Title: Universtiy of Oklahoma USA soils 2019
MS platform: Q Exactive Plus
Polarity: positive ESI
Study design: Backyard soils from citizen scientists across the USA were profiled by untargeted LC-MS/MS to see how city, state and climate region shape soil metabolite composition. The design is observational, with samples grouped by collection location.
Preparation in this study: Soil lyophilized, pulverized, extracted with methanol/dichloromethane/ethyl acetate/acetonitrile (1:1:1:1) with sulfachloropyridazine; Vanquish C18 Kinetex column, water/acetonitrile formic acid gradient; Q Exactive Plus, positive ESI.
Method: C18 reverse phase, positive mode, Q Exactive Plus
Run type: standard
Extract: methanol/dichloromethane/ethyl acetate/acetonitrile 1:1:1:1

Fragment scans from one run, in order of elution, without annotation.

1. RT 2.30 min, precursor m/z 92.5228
{"ms2": {"90.020": 8.8,"81.015": 12.2,"70.972": 3.6,"60.958": 100.0,"59.962": 4.9}}

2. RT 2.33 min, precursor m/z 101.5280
{"ms2": {"88.023": 17.0,"79.018": 54.9,"70.013": 18.8,"56.965": 100.0}}

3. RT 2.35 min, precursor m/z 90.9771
{"ms2": {"88.024": 5.2,"79.018": 15.8,"56.965": 100.0}}

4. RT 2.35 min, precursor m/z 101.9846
{"ms2": {"88.024": 24.3,"79.018": 53.7,"70.013": 13.9,"56.965": 100.0}}

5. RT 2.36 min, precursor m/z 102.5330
{"ms2": {"88.023": 19.3,"79.018": 39.8,"70.013": 9.7,"56.965": 100.0}}

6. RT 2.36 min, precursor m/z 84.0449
{"ms2": {"84.045": 100.0,"81.034": 1.5,"72.028": 5.1,"60.958": 4.9,"56.050": 19.8}}

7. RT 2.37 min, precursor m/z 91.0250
{"ms2": {"88.024": 5.2,"79.018": 14.1,"70.013": 2.0,"70.003": 4.0,"69.999": 2.3,"56.966": 100.0}}

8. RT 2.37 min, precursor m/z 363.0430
{"ms2": {"363.043": 92.9,"353.058": 100.0,"339.909": 4.5,"335.048": 36.8,"317.036": 10.2,"289.096": 4.5,"285.065": 5.0,"272.001": 4.5,"271.086": 7.1,"250.005": 8.3,"231.995": 21.0,"226.050": 10.0,"213.984": 6.8,"208.039": 27.3,"198.055": 22.2,"180.044": 41.6,"84.960": 15.3,"56.965": 19.9}}

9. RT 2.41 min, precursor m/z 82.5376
{"ms2": {"80.035": 19.6,"71.030": 100.0,"62.024": 7.9,"58.962": 5.5,"56.965": 29.9,"56.050": 4.5,"55.055": 3.9}}

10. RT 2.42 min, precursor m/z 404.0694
{"ms2": {"381.053": 23.2,"371.069": 56.0,"363.043": 100.0,"353.058": 67.6,"335.048": 27.7,"317.035": 9.2,"289.097": 2.5,"272.001": 2.4,"271.086": 4.1,"250.005": 2.4,"231.995": 11.8,"226.049": 4.9,"213.985": 2.4,"208.039": 19.4,"198.055": 11.7,"180.044": 26.4,"84.960": 8.6,"56.965": 9.0}}

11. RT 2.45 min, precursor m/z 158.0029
{"ms2": {"158.003": 3.1,"148.018": 5.3,"130.008": 4.1,"125.003": 100.0,"120.024": 2.5,"106.992": 62.8,"97.008": 69.7,"84.960": 2.6,"78.998": 23.0,"60.987": 2.1,"56.965": 3.3}}

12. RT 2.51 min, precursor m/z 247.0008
{"ms2": {"232.990": 53.2,"231.995": 8.3,"223.985": 32.9,"214.979": 6.6,"191.940": 4.2,"182.956": 4.1,"124.087": 50.0,"102.970": 16.0,"93.058": 4.5,"84.960": 100.0,"58.996": 26.2,"56.965": 18.0}}

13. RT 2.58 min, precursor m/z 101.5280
{"ms2": {"88.024": 16.4,"79.018": 55.3,"70.013": 17.9,"56.965": 100.0}}

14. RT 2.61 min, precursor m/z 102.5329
{"ms2": {"88.024": 22.7,"79.018": 48.5,"70.013": 11.3,"56.965": 100.0}}

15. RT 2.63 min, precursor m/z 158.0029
{"ms2": {"158.003": 2.9,"148.018": 4.2,"130.008": 5.5,"125.003": 100.0,"120.024": 2.7,"108.045": 4.0,"106.992": 56.2,"97.008": 63.5,"92.050": 2.4,"78.998": 20.9,"56.965": 3.6}}

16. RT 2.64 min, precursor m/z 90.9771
{"ms2": {"88.024": 9.3,"79.018": 14.8,"70.013": 2.1,"56.966": 100.0}}

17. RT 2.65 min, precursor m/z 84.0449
{"ms2": {"84.045": 100.0,"72.028": 3.3,"60.958": 3.6,"56.050": 20.9,"55.055": 0.6}}

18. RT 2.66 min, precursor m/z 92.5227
{"ms2": {"90.020": 5.7,"81.015": 18.2,"65.039": 6.2,"60.958": 100.0,"59.962": 2.9}}

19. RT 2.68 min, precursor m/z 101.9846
{"ms2": {"88.024": 23.2,"79.018": 48.9,"70.013": 12.7,"56.965": 100.0}}

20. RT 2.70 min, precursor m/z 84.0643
{"ms2": {"72.028": 2.9,"60.958": 9.1,"56.050": 100.0}}

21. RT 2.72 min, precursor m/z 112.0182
{"ms2": {"98.008": 55.3,"89.002": 100.0,"88.953": 2.7,"88.005": 3.1,"86.018": 15.7,"84.081": 4.8,"84.045": 2.6,"79.019": 2.4,"77.013": 73.9,"70.943": 17.3,"70.066": 3.7,"68.050": 2.9,"68.008": 23.6,"61.040": 16.3,"60.045": 2.5,"59.003": 3.2,"56.966": 33.8,"56.050": 2.6}}

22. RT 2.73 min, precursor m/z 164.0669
{"ms2": {"164.070": 8.7,"141.025": 84.3,"140.982": 31.7,"140.029": 3.5,"139.982": 10.2,"139.029": 3.4,"123.041": 11.2,"118.065": 4.7,"118.035": 25.0,"117.966": 18.8,"116.966": 10.4,"102.092": 3.6,"100.025": 100.0,"84.960": 11.6,"82.014": 21.2,"81.945": 11.0,"80.945": 4.8,"58.066": 3.7}}

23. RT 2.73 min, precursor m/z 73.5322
{"ms2": {"71.721": 8.0,"71.030": 18.8,"57.034": 37.7,"56.050": 100.0,"53.114": 3.5}}

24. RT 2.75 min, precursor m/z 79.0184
{"ms2": {"79.022": 10.5,"76.516": 8.3,"71.179": 4.3,"67.510": 12.2,"63.998": 2.2,"58.505": 3.6,"56.965": 100.0}}

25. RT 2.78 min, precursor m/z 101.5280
{"ms2": {"88.024": 16.7,"79.018": 55.7,"70.013": 19.2,"56.965": 100.0}}

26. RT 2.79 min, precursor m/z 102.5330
{"ms2": {"88.024": 20.9,"79.018": 40.6,"70.013": 10.9,"56.965": 100.0}}

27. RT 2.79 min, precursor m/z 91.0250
{"ms2": {"80.238": 2.2,"79.018": 10.4,"76.516": 10.9,"70.013": 4.6,"67.510": 21.5,"58.505": 8.1,"56.965": 100.0}}

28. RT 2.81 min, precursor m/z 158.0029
{"ms2": {"158.003": 2.7,"148.018": 5.7,"130.008": 4.9,"125.003": 100.0,"120.024": 4.3,"106.992": 62.1,"97.008": 67.5,"78.998": 21.3,"56.966": 4.1}}

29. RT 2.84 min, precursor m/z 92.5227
{"ms2": {"90.020": 4.2,"83.923": 3.6,"81.015": 16.8,"60.958": 100.0}}

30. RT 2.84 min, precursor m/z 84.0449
{"ms2": {"84.045": 100.0,"72.028": 3.1,"60.958": 2.8,"56.050": 22.8}}

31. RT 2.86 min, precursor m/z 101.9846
{"ms2": {"88.024": 24.0,"79.018": 53.2,"70.013": 14.4,"56.965": 100.0}}

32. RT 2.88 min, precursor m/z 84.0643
{"ms2": {"67.055": 2.9,"56.050": 100.0}}

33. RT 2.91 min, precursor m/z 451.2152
{"ms2": {"451.215": 100.0,"432.961": 4.9,"393.209": 36.5,"374.293": 3.8,"358.987": 7.8,"156.011": 4.1,"108.044": 3.9}}

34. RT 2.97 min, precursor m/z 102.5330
{"ms2": {"88.024": 21.0,"79.018": 42.9,"70.013": 9.0,"56.965": 100.0}}

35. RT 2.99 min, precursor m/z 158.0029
{"ms2": {"158.003": 3.5,"148.018": 7.2,"130.008": 6.0,"125.003": 100.0,"120.023": 4.5,"108.045": 3.5,"106.992": 52.1,"97.008": 66.2,"78.998": 23.1,"56.966": 3.4}}

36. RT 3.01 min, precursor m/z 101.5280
{"ms2": {"88.024": 16.8,"79.018": 56.6,"70.013": 19.8,"56.965": 100.0}}

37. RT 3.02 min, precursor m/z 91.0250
{"ms2": {"88.024": 2.9,"79.018": 12.6,"64.905": 3.0,"56.966": 100.0}}

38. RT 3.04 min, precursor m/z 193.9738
{"ms2": {"135.044": 100.0,"107.049": 17.4,"58.066": 26.2}}

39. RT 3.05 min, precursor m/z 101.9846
{"ms2": {"88.024": 23.8,"79.018": 52.0,"70.013": 15.3,"56.965": 100.0}}

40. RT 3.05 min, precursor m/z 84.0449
{"ms2": {"84.045": 100.0,"72.028": 0.9,"60.958": 2.2,"56.050": 20.3,"55.055": 0.5}}

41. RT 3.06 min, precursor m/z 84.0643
{"ms2": {"60.958": 4.6,"56.050": 100.0}}

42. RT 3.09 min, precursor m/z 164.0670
{"ms2": {"164.070": 3.5,"141.025": 57.0,"140.982": 21.5,"140.029": 4.5,"139.982": 8.6,"139.030": 3.2,"123.040": 12.8,"120.102": 3.3,"118.035": 19.5,"117.966": 4.6,"105.038": 2.8,"100.025": 100.0,"84.960": 8.1,"82.014": 17.7,"81.945": 3.3,"80.946": 3.0,"58.066": 2.7,"56.966": 4.7}}

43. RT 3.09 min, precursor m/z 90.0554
{"ms2": {"72.081": 25.7,"56.965": 100.0,"54.909": 3.6}}

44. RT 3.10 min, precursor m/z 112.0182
{"ms2": {"98.008": 54.7,"89.002": 100.0,"88.114": 2.4,"86.018": 26.0,"84.045": 3.9,"82.934": 3.7,"77.013": 84.1,"70.942": 11.5,"68.008": 25.6,"61.040": 17.7,"59.931": 2.9,"56.965": 41.8}}

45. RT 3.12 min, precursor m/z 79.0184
{"ms2": {"79.022": 35.7,"76.516": 5.2,"72.228": 7.5,"67.510": 10.8,"65.647": 4.5,"63.998": 9.3,"60.758": 4.8,"59.091": 3.9,"56.965": 100.0,"54.641": 4.5,"50.449": 4.2}}

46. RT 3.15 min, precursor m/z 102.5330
{"ms2": {"88.024": 22.4,"79.018": 48.1,"70.013": 13.4,"56.965": 100.0}}

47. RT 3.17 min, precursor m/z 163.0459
{"ms2": {"163.046": 45.8,"140.030": 98.8,"139.982": 100.0,"138.034": 7.1,"122.019": 7.8,"116.966": 54.6,"105.034": 3.8,"98.956": 10.8,"84.960": 14.2,"80.946": 32.5,"56.965": 3.4}}

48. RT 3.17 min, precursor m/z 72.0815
{"ms2": {"72.081": 100.0,"57.058": 9.5,"56.050": 1.2,"55.055": 31.9,"55.019": 3.7,"53.039": 1.1}}

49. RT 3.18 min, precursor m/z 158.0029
{"ms2": {"158.003": 2.7,"148.018": 7.0,"130.008": 5.9,"125.003": 100.0,"120.024": 3.9,"106.992": 56.2,"97.008": 68.0,"78.998": 23.8,"56.965": 4.6}}

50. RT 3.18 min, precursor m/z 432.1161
{"ms2": {"432.115": 100.0,"404.084": 5.3,"363.060": 1.7,"286.131": 53.5,"269.128": 1.8,"258.099": 7.6,"254.141": 17.0,"253.133": 2.3,"226.109": 5.4,"225.100": 1.6,"197.106": 1.6,"163.100": 1.9,"162.091": 2.3,"152.107": 6.3,"150.091": 2.3,"135.104": 5.5,"134.096": 2.5,"122.096": 2.9}}

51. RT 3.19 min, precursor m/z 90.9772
{"ms2": {"88.023": 7.8,"79.018": 11.2,"77.014": 8.3,"56.965": 100.0}}

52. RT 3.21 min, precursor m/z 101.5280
{"ms2": {"88.023": 16.3,"79.018": 57.6,"70.013": 19.8,"56.965": 100.0}}

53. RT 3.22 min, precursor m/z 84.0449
{"ms2": {"84.045": 100.0,"60.958": 0.8,"56.050": 20.0}}

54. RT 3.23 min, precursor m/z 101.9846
{"ms2": {"88.024": 26.2,"79.018": 53.5,"70.013": 15.0,"56.965": 100.0}}

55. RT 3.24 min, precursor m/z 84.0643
{"ms2": {"72.028": 2.6,"67.055": 4.2,"60.958": 3.3,"56.050": 100.0,"55.055": 3.2}}

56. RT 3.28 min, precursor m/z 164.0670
{"ms2": {"164.070": 4.3,"141.025": 53.4,"140.982": 22.0,"140.030": 4.0,"139.982": 3.9,"123.040": 12.8,"123.015": 2.1,"118.035": 15.7,"117.966": 10.8,"116.966": 8.7,"105.070": 4.3,"100.025": 100.0,"99.956": 2.1,"84.960": 6.9,"82.014": 23.0,"81.945": 6.8,"80.946": 2.1,"56.965": 2.8}}

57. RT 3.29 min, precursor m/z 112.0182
{"ms2": {"98.008": 66.8,"95.024": 4.3,"89.002": 100.0,"88.883": 3.1,"86.019": 22.5,"77.013": 83.5,"70.942": 4.5,"68.008": 23.5,"63.965": 3.9,"61.040": 23.6,"56.966": 38.4}}

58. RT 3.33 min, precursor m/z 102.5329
{"ms2": {"88.024": 19.1,"79.018": 42.2,"70.013": 10.7,"56.965": 100.0}}

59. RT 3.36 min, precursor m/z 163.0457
{"ms2": {"163.046": 44.4,"140.030": 100.0,"139.982": 70.3,"138.034": 7.3,"122.019": 6.9,"116.966": 39.4,"105.034": 3.2,"98.956": 7.8,"84.960": 9.1,"80.946": 22.9}}

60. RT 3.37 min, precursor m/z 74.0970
{"ms2": {"74.097": 100.0,"71.062": 2.4,"71.058": 1.1,"57.070": 3.7,"57.034": 15.8,"56.050": 39.4}}

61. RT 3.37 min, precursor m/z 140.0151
{"ms2": {"116.972": 4.6,"116.966": 24.1,"114.089": 8.1,"98.956": 2.0,"80.946": 6.8,"74.097": 100.0,"56.965": 18.8}}

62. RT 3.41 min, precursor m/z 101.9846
{"ms2": {"88.024": 24.8,"79.018": 54.0,"70.013": 13.8,"56.965": 100.0}}

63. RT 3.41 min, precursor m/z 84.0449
{"ms2": {"84.045": 100.0,"67.055": 1.0,"60.958": 1.8,"56.050": 23.7}}

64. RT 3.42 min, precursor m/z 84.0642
{"ms2": {"70.016": 11.5,"67.055": 3.0,"60.958": 2.9,"56.050": 100.0}}

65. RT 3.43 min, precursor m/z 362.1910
{"ms2": {"362.191": 94.0,"356.918": 6.4,"343.916": 8.9,"338.910": 100.0,"336.915": 7.2,"328.926": 3.1,"320.899": 77.3,"318.905": 9.0,"310.915": 35.6,"302.887": 5.2,"294.920": 10.2,"292.904": 32.0,"276.910": 13.3,"274.893": 2.9,"257.104": 4.3,"84.960": 7.8}}

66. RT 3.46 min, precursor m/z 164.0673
{"ms2": {"164.070": 6.2,"141.051": 2.9,"141.025": 54.0,"140.982": 17.5,"140.030": 8.2,"139.982": 3.6,"123.040": 12.3,"123.015": 3.2,"120.102": 3.2,"118.035": 22.7,"117.966": 8.7,"116.966": 4.0,"102.092": 3.0,"100.025": 100.0,"82.014": 17.3,"81.945": 2.9,"56.965": 2.5}}

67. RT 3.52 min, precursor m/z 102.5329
{"ms2": {"88.023": 18.8,"79.018": 39.4,"70.013": 8.5,"56.965": 100.0}}

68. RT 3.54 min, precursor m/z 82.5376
{"ms2": {"71.030": 100.0,"56.965": 85.4,"56.050": 9.9,"55.055": 29.6}}

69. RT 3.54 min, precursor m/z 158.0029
{"ms2": {"158.003": 3.1,"148.018": 9.8,"130.008": 8.5,"125.003": 100.0,"120.024": 4.8,"115.047": 2.1,"106.992": 59.5,"97.008": 68.1,"78.998": 24.0,"56.965": 6.1}}

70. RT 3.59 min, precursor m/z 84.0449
{"ms2": {"84.045": 100.0,"60.958": 0.7,"57.070": 0.5,"56.050": 22.7}}

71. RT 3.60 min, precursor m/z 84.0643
{"ms2": {"67.055": 2.5,"60.958": 3.5,"56.050": 100.0,"55.055": 3.1}}

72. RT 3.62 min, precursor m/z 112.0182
{"ms2": {"98.008": 62.5,"89.002": 88.0,"88.952": 5.2,"86.019": 33.6,"84.081": 7.9,"79.997": 3.8,"77.013": 100.0,"74.976": 4.4,"70.942": 7.7,"68.008": 34.2,"61.040": 24.6,"56.966": 55.9,"52.037": 4.0}}

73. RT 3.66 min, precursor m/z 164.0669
{"ms2": {"141.051": 3.7,"141.025": 46.6,"140.982": 12.7,"140.030": 5.9,"139.982": 3.3,"139.029": 3.0,"136.076": 2.5,"123.040": 11.3,"123.014": 2.4,"118.035": 20.9,"117.966": 6.9,"102.092": 3.6,"100.025": 100.0,"84.960": 6.2,"82.014": 15.5,"71.026": 6.6,"69.071": 2.4,"56.966": 6.9}}

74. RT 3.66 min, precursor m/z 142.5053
{"ms2": {"138.034": 3.0,"120.024": 100.0,"113.964": 7.6,"102.013": 12.7,"97.008": 40.2,"90.948": 2.2,"78.998": 14.0,"72.938": 8.2,"60.987": 3.4,"60.958": 11.9,"56.943": 3.1}}
